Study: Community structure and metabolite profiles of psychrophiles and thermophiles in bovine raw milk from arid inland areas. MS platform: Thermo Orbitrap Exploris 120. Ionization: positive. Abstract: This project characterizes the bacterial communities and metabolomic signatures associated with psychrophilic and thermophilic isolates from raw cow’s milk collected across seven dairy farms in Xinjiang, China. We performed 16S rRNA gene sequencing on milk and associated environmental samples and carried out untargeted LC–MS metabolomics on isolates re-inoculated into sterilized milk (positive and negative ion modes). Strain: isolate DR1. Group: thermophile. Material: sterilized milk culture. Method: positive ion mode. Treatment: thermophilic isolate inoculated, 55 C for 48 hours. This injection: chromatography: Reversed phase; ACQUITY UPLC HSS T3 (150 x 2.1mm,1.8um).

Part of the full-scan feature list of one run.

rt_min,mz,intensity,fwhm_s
6.46,597.3947,1.2e5,9
6.46,854.7102,1.0e5,11
6.46,811.6052,9.8e4,7
6.46,745.5579,9.0e4,3
6.46,693.4119,7.8e4,3
6.47,296.2589,2.9e5,4
6.47,313.3666,2.1e5,4
6.47,493.3541,2.1e5,3
6.47,651.4830,2.1e5,3
6.47,495.8327,2.0e5,3
6.47,797.3262,1.1e5,1
6.47,731.5427,1.0e5,9
6.47,408.3533,8.3e4,4
6.47,337.2755,7.8e4,5
6.47,325.3223,2.2e5,7
6.47,350.3428,1.7e5,7
6.47,321.2429,1.2e5,4
6.47,383.7099,1.1e5,4
6.47,282.1135,7.4e4,1
6.47,385.3487,6.4e4,2
6.48,589.4000,1.5e5,5
6.48,862.0333,9.4e4,5
6.48,287.3145,9.3e4,2
6.48,662.5031,8.3e4,2
6.48,665.5222,7.8e4,4
6.48,680.9561,7.2e4,3
6.48,223.1698,6.0e4,4
6.48,471.3423,3.2e5,3
6.48,431.3131,1.2e5,2
6.48,519.4397,8.7e4,9
6.48,341.3059,7.3e4,2
6.48,540.4120,7.1e4,4
6.48,411.2170,6.3e4,2
6.49,473.8197,2.6e5,3
6.49,413.3424,2.5e5,15
6.49,368.2596,1.6e5,2
6.49,397.3474,1.5e5,21
6.49,408.4212,5.1e5,3
6.49,339.2330,3.5e5,2
6.49,433.1784,1.9e5,2
